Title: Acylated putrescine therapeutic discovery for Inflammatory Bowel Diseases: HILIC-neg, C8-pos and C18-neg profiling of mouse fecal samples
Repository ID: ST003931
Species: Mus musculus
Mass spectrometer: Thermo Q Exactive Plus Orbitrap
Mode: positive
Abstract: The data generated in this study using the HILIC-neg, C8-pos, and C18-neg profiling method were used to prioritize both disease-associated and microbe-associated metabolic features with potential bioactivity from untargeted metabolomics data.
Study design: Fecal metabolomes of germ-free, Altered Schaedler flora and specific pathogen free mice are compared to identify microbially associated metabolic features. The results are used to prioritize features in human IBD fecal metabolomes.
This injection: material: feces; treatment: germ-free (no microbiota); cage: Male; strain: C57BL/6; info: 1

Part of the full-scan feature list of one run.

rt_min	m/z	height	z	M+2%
0.62	248.149	1.7e5	-	-
0.62	264.144	1.1e6	1	-
0.62	389.192	8.8e5	-	-
0.62	539.323	8.4e5	-	-
0.62	266.186	7.9e5	1	-
0.62	226.155	6.6e5	-	-
0.62	354.202	6.3e5	1	-
0.62	320.171	5.9e5	-	-
0.62	354.155	5.6e5	-	-
0.62	460.220	5.6e5	1	-
0.62	655.334	4.4e5	1	-
0.62	287.143	3.9e5	-	-
0.62	295.165	3.9e5	-	-
0.62	299.160	3.8e5	-	-
0.62	361.171	3.7e5	-	-
0.62	259.079	3.6e5	-	-
0.62	304.166	3.5e5	-	-
0.62	393.169	3.5e5	-	-
0.62	373.197	3.4e5	-	-
0.62	290.123	3.4e5	-	-
0.62	330.155	3.3e5	-	-
0.62	321.059	3.2e5	-	-
0.62	280.166	3.1e5	-	-
0.62	268.118	3.1e5	-	-
0.62	353.171	2.8e5	-	-
0.62	276.158	2.7e5	-	-
0.62	370.197	2.7e5	-	-
0.62	253.155	2.6e5	-	-
0.62	293.112	2.5e5	-	-
0.62	283.165	2.4e5	-	-
0.62	407.116	2.4e5	-	-
0.62	388.186	2.1e5	-	-
0.62	271.165	2.1e5	-	-
0.62	344.197	2.1e5	-	-
0.62	341.171	2.0e5	-	-
0.62	292.202	1.8e5	-	-
0.62	569.169	1.7e5	-	-
0.62	301.089	1.6e5	-	-
0.62	291.155	1.6e5	-	-
0.63	281.150	9.0e5	1	-
0.63	342.139	8.6e5	1	-
0.63	305.084	8.4e5	-	-
0.63	271.140	8.4e5	-	-
0.63	256.177	7.4e5	-	-
0.63	291.134	7.3e5	1	-
0.63	375.191	6.5e5	-	-
0.63	291.070	5.2e5	-	-
0.63	300.144	5.1e5	-	-
0.63	284.197	5.1e5	-	-
0.63	511.292	4.8e5	1	-
0.63	335.095	4.3e5	-	-
0.63	368.218	4.2e5	-	-
0.63	294.181	4.0e5	-	-
0.63	333.144	3.9e5	-	-
0.63	414.202	3.4e5	1	-
0.63	307.165	3.3e5	-	-
0.63	281.186	3.3e5	-	-
0.63	342.155	3.2e5	-	-
0.63	224.113	3.0e5	-	-
0.63	259.129	3.0e5	-	-
0.63	251.138	2.9e5	-	-
0.63	273.144	2.9e5	-	-
0.63	371.181	2.7e5	-	-
0.63	396.213	2.7e5	-	-
0.63	309.145	2.6e5	-	-
0.63	285.101	2.6e5	-	-
0.63	360.166	2.5e5	-	-
0.63	270.181	2.4e5	-	-
0.63	285.144	2.4e5	-	-
0.63	509.276	2.3e5	-	-
0.63	244.129	2.0e5	-	-
0.63	226.082	1.9e5	-	-
0.63	238.107	1.9e5	-	-
0.63	343.186	1.9e5	-	-
0.63	300.129	1.9e5	-	-
0.63	375.212	1.8e5	-	-
0.63	327.155	1.8e5	-	-
0.63	257.149	1.7e5	-	-
0.63	324.144	1.7e5	-	-
0.63	287.074	1.6e5	-	-
0.63	309.106	1.6e5	-	-
0.63	223.144	1.6e5	-	-
0.63	267.109	2.8e5	-	-
0.63	230.139	2.5e5	-	-
0.63	234.085	2.4e5	-	-
0.63	253.129	2.1e5	-	-
0.63	312.144	1.8e5	-	-
0.64	320.096	3.1e5	-	-
0.64	334.093	2.9e5	-	-
0.64	307.044	2.5e5	-	-
0.64	298.115	1.9e5	-	-
0.64	371.164	1.9e5	-	-
0.64	295.127	6.4e5	-	-
0.64	252.084	3.5e5	-	-
0.64	269.113	2.2e5	-	-
0.64	231.098	1.9e5	-	-
0.64	293.122	1.7e5	-	-
0.64	291.049	1.7e5	-	-
0.64	285.127	1.7e5	-	-
0.65	286.069	3.1e5	-	-
0.65	266.123	5.3e5	-	-
0.66	245.095	2.9e5	-	-
0.66	267.078	2.4e5	-	-
0.66	265.080	4.6e5	-	-
0.66	248.101	3.9e5	-	-
0.66	423.147	3.1e5	-	-
0.66	226.119	2.4e5	-	-
0.67	230.102	7.5e5	-	-
0.67	355.161	7.3e5	-	-
0.67	249.085	3.8e5	-	-
0.67	269.161	2.3e5	-	-
0.67	312.112	9.6e5	-	-
0.67	285.155	2.8e5	-	-
0.67	294.101	2.7e5	-	-
0.67	308.172	1.8e5	-	-
0.67	312.131	1.7e5	-	-
0.67	342.166	1.7e5	-	-
0.67	323.216	1.7e5	-	-
0.68	364.187	3.5e5	-	-
0.68	562.344	3.2e5	-	-
0.68	346.137	2.7e5	-	-
0.68	312.164	2.3e5	-	-
0.68	284.111	2.2e5	-	-
0.68	233.113	2.0e5	-	-
0.68	326.207	5.2e5	-	-
0.68	440.245	4.9e5	-	-
0.68	261.095	2.8e5	-	-
0.68	378.202	2.8e5	-	-
0.68	244.118	2.7e5	-	-
0.68	337.187	2.1e5	-	-
0.68	293.186	1.9e5	-	-
0.69	229.118	1.1e6	-	-
0.69	324.155	6.9e5	-	-
0.69	294.155	6.3e5	-	-
0.69	236.092	6.2e5	-	-
0.69	388.254	6.0e5	-	-
0.69	304.150	4.5e5	-	-
0.69	298.140	4.4e5	-	-
0.69	435.236	4.3e5	-	-
0.69	344.228	4.1e5	-	-
0.69	275.139	4.0e5	-	-
0.69	426.169	3.9e5	-	-
0.69	332.197	3.9e5	-	-
0.69	257.100	3.8e5	-	-
0.69	344.182	3.6e5	-	-
0.69	366.181	3.5e5	-	-
0.69	232.155	3.4e5	-	-
0.69	296.160	3.3e5	-	-
0.69	267.113	3.0e5	-	-
0.69	540.244	2.8e5	-	-
0.69	636.271	2.7e5	-	-
0.69	306.181	2.6e5	-	-
0.69	338.171	2.5e5	-	-
0.69	270.134	2.5e5	-	-
0.69	300.192	2.4e5	-	-
0.69	454.233	2.4e5	-	-
0.69	446.261	2.4e5	-	-
0.69	417.187	2.3e5	-	-
0.69	251.101	2.2e5	-	-
0.69	316.150	2.2e5	-	-
0.69	347.160	2.2e5	-	-
0.69	404.154	2.1e5	-	-
0.69	389.204	2.1e5	-	-
0.69	283.175	2.1e5	-	-
0.69	321.145	2.1e5	-	-
0.69	435.177	2.1e5	-	-
0.69	387.176	2.0e5	-	-
0.69	251.176	2.0e5	-	-
0.69	662.310	1.9e5	-	-
0.69	374.207	1.9e5	-	-
0.69	249.160	1.8e5	-	-
0.69	393.224	1.8e5	-	-
0.69	253.118	1.7e5	-	-
0.69	304.176	6.4e5	-	-
0.69	476.307	5.8e5	-	-
0.69	286.140	5.5e5	-	-
0.69	432.281	5.4e5	-	-
0.69	565.157	5.1e5	-	-
0.69	521.160	4.8e5	-	-
0.69	350.207	4.4e5	-	-
0.69	531.311	4.4e5	1	-
0.69	444.281	4.3e5	-	-
0.69	357.180	4.3e5	-	-
0.69	608.386	4.1e5	-	-
0.69	269.132	3.8e5	-	-
0.69	352.223	3.5e5	-	-
0.69	380.218	3.3e5	-	-
0.69	369.176	3.2e5	-	-
0.69	364.223	3.1e5	-	-
0.69	346.187	3.1e5	-	-
0.69	474.292	3.1e5	-	-
0.69	652.411	3.0e5	-	-
0.69	318.166	2.9e5	-	-
0.69	448.220	2.8e5	-	-
0.69	402.234	2.8e5	-	-
0.69	360.192	2.7e5	-	-
0.69	326.161	2.6e5	-	-
0.69	625.174	2.5e5	-	-
0.69	339.155	2.5e5	-	-
0.69	425.204	2.5e5	-	-
